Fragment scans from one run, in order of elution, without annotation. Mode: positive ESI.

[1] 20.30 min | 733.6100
strong (>30%): 184.0617
medium (5-30%): 185.0643 186.0489 715.6405

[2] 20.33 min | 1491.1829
strong (>30%): 731.6606 760.6567 943.6582
medium (5-30%): 774.6572
weak (<5%): 745.6901

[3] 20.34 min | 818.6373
strong (>30%): 760.7098
medium (5-30%): 184.0914 759.6205

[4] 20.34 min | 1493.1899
strong (>30%): 731.6635 732.6753 760.6387 761.6384 762.6384 943.7007 944.7238 945.7186
medium (5-30%): 733.7248 774.6793 775.6786
weak (<5%): 776.6666

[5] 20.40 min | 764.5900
strong (>30%): 184.0737 185.0772 186.0779
medium (5-30%): 187.0815
weak (<5%): 124.9999

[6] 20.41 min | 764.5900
strong (>30%): 184.0205 185.0685 186.0406
medium (5-30%): 187.0975
weak (<5%): 735.6619

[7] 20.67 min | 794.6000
strong (>30%): 184.0835 652.6422 653.6135
medium (5-30%): 651.6936 734.6341

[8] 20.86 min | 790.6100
strong (>30%): 184.0989 185.0582 186.0629
medium (5-30%): 187.0772

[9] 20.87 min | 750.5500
strong (>30%): 359.2720 392.2906 626.5900
medium (5-30%): 184.1223 625.5859 732.5706

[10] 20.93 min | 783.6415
strong (>30%): 184.0453
medium (5-30%): 724.6292 765.8115
weak (<5%): 723.7142

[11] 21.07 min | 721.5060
strong (>30%): 184.1367
medium (5-30%): 185.1556 596.6953 597.6767
weak (<5%): 580.7117

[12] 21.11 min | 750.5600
strong (>30%): 184.0400 625.5756 626.5603
medium (5-30%): 185.0390 392.2843
weak (<5%): 186.1651 359.2910 364.2834 390.2733 663.5090 706.5094 732.5975

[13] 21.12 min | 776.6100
strong (>30%): 184.0829
medium (5-30%): 185.0369 732.6331 733.6686
weak (<5%): 186.0639 652.6696

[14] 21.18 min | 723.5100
strong (>30%): 184.0998 598.6811 599.5804 625.5679 663.6113 664.5601
medium (5-30%): 185.0923 186.1173 470.5143 576.8345 603.6539 704.8669 705.5790 706.6018
weak (<5%): 187.0972 188.0206 435.3145 443.3218 463.4040 467.4019 469.2966 485.4414 519.4802 537.5107 641.0858 665.5815 679.4567 694.4434 696.7874

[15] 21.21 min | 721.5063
strong (>30%): 184.0735
medium (5-30%): 185.0771 186.0778

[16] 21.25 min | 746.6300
strong (>30%): 184.1312
medium (5-30%): 185.0667 604.6720 605.6467 727.7563 728.7228

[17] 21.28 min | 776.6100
strong (>30%): 184.1186
medium (5-30%): 185.0525 651.5779 652.5691

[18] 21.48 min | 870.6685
strong (>30%): 812.7176
medium (5-30%): 811.7080
weak (<5%): 810.6555

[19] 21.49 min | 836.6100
strong (>30%): 776.7222 777.6682
medium (5-30%): 184.1128 652.6323 653.6409 775.8997

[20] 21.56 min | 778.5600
strong (>30%): 386.2668 390.2770 392.3203 393.2913 394.2780 760.6128
medium (5-30%): 385.2706 387.2431 389.3009 637.5535 653.5330 748.8590 759.5663

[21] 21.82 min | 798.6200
strong (>30%): 184.0669
medium (5-30%): 185.0144

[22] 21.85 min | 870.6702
strong (>30%): 811.5886
medium (5-30%): 687.6186 785.6826 812.6442
weak (<5%): 492.4741

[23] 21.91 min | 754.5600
strong (>30%): 392.3195 393.2941 394.3091 736.6006
medium (5-30%): 361.2802 362.2892 363.2712 695.5755 735.5884
weak (<5%): 613.6505 629.5731

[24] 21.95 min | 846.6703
strong (>30%): 788.6773
medium (5-30%): 184.0282 787.6432

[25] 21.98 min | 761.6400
strong (>30%): 184.0789
medium (5-30%): 185.0370 186.0469 743.7654
weak (<5%): 742.9302

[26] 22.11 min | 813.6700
strong (>30%): 184.0833
medium (5-30%): 185.0478 753.5887 794.7202 795.7070
weak (<5%): 754.6023

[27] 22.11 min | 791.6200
strong (>30%): 184.0735
medium (5-30%): 185.0771 186.0778

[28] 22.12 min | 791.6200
strong (>30%): 184.0855
medium (5-30%): 185.0726 186.0907

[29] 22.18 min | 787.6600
strong (>30%): 184.0731
medium (5-30%): 185.1045 186.1392 768.7179 769.7633

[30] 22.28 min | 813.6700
strong (>30%): 184.0830
medium (5-30%): 185.0433 794.6810 795.7365
weak (<5%): 186.0376

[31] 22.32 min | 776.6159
strong (>30%): 184.0628 651.6661
medium (5-30%): 198.0499 650.6766 652.6260
weak (<5%): 733.5889

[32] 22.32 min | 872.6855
strong (>30%): 184.0735
medium (5-30%): 146.9819 309.2782
weak (<5%): 124.9993 689.5840 790.5192

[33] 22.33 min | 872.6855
strong (>30%): 813.7064 814.8336
medium (5-30%): 184.1053 309.1924 689.7736 812.7738 833.8209 834.8492 840.7999 842.2335 843.0016 854.7903 855.7787
weak (<5%): 492.5531 590.4731 657.3525 690.7883 753.7142 790.7415 836.9703

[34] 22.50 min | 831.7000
strong (>30%): 184.0735

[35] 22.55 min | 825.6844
strong (>30%): 184.0311 766.6360
medium (5-30%): 765.6757 807.7394
weak (<5%): 198.0580 641.6028 642.6314 795.5007 796.4218 825.6938

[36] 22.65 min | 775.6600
strong (>30%): 184.0877
medium (5-30%): 185.0367 756.7531 757.7438
weak (<5%): 186.0545

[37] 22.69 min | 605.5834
strong (>30%): 299.2924 346.3660 570.6259 588.5571
medium (5-30%): 569.7166
weak (<5%): 586.7431

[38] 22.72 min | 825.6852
strong (>30%): 184.0658
medium (5-30%): 765.6181 766.6055 807.7228

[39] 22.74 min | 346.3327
strong (>30%): 254.2879 272.3073
medium (5-30%): 93.0016 99.1376 109.1189 121.0804 135.0837 149.1186 253.3191 271.3121 290.2613 328.3643 329.1349
weak (<5%): 107.1219 110.1215 113.1227 115.0641 125.1500 126.0760 136.1250 137.1052 140.1693 150.1387 153.1622 163.0935 164.1690 198.1898

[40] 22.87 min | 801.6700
strong (>30%): 184.0658
medium (5-30%): 185.0690 782.7733 783.7912

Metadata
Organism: Homo sapiens
MS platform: LTQ Velos ETD
Sample: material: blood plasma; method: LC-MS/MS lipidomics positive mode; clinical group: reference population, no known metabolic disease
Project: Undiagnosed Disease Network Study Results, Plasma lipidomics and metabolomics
